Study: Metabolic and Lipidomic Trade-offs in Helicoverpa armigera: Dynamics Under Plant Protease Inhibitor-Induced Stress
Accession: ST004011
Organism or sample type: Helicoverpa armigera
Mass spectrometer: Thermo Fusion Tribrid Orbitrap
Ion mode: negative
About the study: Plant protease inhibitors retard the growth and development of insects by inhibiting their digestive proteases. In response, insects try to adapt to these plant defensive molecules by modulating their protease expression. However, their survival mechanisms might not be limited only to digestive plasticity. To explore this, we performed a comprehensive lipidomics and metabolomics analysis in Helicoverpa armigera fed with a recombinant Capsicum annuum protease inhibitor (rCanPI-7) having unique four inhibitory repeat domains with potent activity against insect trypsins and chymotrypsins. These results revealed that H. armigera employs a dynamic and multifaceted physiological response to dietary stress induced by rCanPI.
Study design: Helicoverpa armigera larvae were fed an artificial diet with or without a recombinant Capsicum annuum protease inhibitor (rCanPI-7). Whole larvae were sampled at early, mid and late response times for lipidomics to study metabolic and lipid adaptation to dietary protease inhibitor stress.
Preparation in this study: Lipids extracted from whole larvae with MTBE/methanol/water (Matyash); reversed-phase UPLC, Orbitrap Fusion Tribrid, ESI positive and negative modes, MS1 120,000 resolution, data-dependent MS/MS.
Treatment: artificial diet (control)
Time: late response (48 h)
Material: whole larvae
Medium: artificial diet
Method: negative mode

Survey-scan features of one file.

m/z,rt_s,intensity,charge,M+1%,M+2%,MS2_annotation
814.597,753,1.3e5,1,51,-,
889.627,753,9.9e4,1,58,17,
656.584,755,2.1e6,1,44,10,C39H78NO6-
626.574,755,3.9e5,1,39,9,C38H76NO5-
646.555,755,1.7e5,1,43,26,
791.629,755,1.1e5,1,49,13,SM 37:0;O2; C42H87N2O6P [M+HCOO]-
756.590,757,2.6e6,1,42,10,
824.580,757,3.9e5,1,45,-,
772.587,757,3.5e5,1,52,-,
680.584,759,8.1e5,1,47,8,C41H78NO6-
668.584,759,4.2e5,1,46,11,C40H78NO6-
833.635,759,1.3e5,1,60,-,
892.566,759,1.2e5,1,50,-,
832.608,766,8.7e6,1,49,13,
638.573,766,1.2e6,1,44,10,
806.593,766,2.4e5,1,46,-,
900.595,768,1.6e6,1,50,14,
845.638,768,6.6e5,1,51,-,
968.582,768,4.5e5,1,51,17,
822.580,768,1.6e5,1,51,-,
816.613,770,2.7e5,-,-,-,C44H86NO7P [M+HCOO]-
1036.570,770,1.9e5,1,51,15,
913.626,770,1.1e5,1,50,-,
803.629,771,1.6e6,1,50,-,SM 38:1;O2; C43H87N2O6P [M+HCOO]-
640.589,773,9.1e5,1,44,10,C39H78NO5-
670.600,773,6.9e5,1,43,11,C40H80NO6-
726.626,773,2.9e5,1,46,-,C43H84NO7-
871.616,773,2.8e5,1,49,-,C45H89N2NaO10P-
749.589,773,1.5e5,1,73,25,
939.603,773,1.1e5,1,51,-,
682.600,775,7.9e5,1,45,10,C41H80NO6-
672.571,775,9.5e4,1,45,28,
664.589,777,1.2e5,1,40,10,C41H78NO5-
637.589,777,1.2e5,1,40,7,
652.589,777,1.1e5,1,39,-,
858.623,778,7.3e5,1,52,15,PC 38:2; C46H88NO8P [M+HCOO]-
835.654,778,1.4e5,1,49,13,
926.611,778,1.3e5,1,58,20,C48H90NNaO12P-
758.607,782,4.9e5,1,45,13,
782.607,782,2.3e5,1,46,-,
805.642,786,3.2e5,1,49,14,SM 38:0;O2; C43H89N2O6P [M+HCOO]-
654.604,786,2.2e5,1,39,10,C40H80NO5-
684.615,787,1.1e6,1,45,11,C41H82NO6-
728.641,787,1.3e5,1,54,12,C43H86NO7-
495.478,787,1.1e5,1,37,-,
847.654,789,2.8e5,1,50,-,
674.586,789,2.5e5,1,42,27,
666.605,789,1.9e5,1,44,10,C41H80NO5-
846.623,795,1.5e5,1,47,14,
935.755,796,1.8e5,1,58,-,
923.711,799,1.1e5,1,76,24,
961.771,799,1.0e5,1,62,-,
668.620,800,2.9e5,1,46,9,C41H82NO5-
933.740,800,2.3e5,1,60,-,
829.644,802,1.4e5,1,47,-,SM 40:2;O2; C45H89N2O6P [M+HCOO]-
710.630,802,1.0e5,1,52,-,C43H84NO6-
293.176,804,4.7e5,1,19,1,C17H25O4-
849.670,806,1.6e5,1,51,15,C46H94N2O9P-
387.114,806,1.2e5,1,16,-,
588.897,809,3.7e5,-,-,-,
724.872,811,1.4e5,-,-,-,
656.885,813,2.3e5,1,11,5,
646.856,820,1.4e5,1,12,33,
520.910,822,4.8e5,1,9,-,
578.868,822,1.9e5,1,10,32,
714.843,822,1.1e5,1,12,30,
860.638,824,3.1e5,1,50,14,PC 38:1; C46H90NO8P [M+HCOO]-
442.894,852,2.6e5,1,7,33,
510.881,852,2.5e5,1,9,31,
384.935,853,5.8e5,1,7,3,
374.906,853,2.2e5,-,-,-,
452.922,855,6.5e5,1,8,3,
316.947,855,6.3e5,-,-,-,
306.919,855,2.1e5,1,5,-,
238.931,855,1.0e5,-,-,-,
248.960,870,3.5e5,-,-,-,
772.804,973,1.2e5,-,-,-,
568.841,982,1.8e5,-,-,-,
570.838,982,1.2e5,-,-,-,
704.816,985,1.6e5,-,-,-,
238.932,985,1.5e5,-,-,-,
706.813,985,1.0e5,-,-,-,
306.919,987,3.0e5,-,-,-,
636.829,987,1.8e5,-,-,-,
500.853,987,1.7e5,-,-,-,
432.866,987,1.2e5,1,7,-,
638.826,987,1.1e5,-,-,-,
376.904,992,1.1e5,-,-,-,
502.850,992,1.1e5,-,-,-,
510.882,1026,5.2e5,1,9,31,
442.895,1032,4.8e5,-,-,-,
374.907,1039,3.3e5,-,-,-,
444.892,1039,1.5e5,1,9,-,
578.870,1050,5.5e5,-,-,-,
580.867,1051,1.7e5,-,-,-,
716.842,1055,1.0e5,1,14,-,
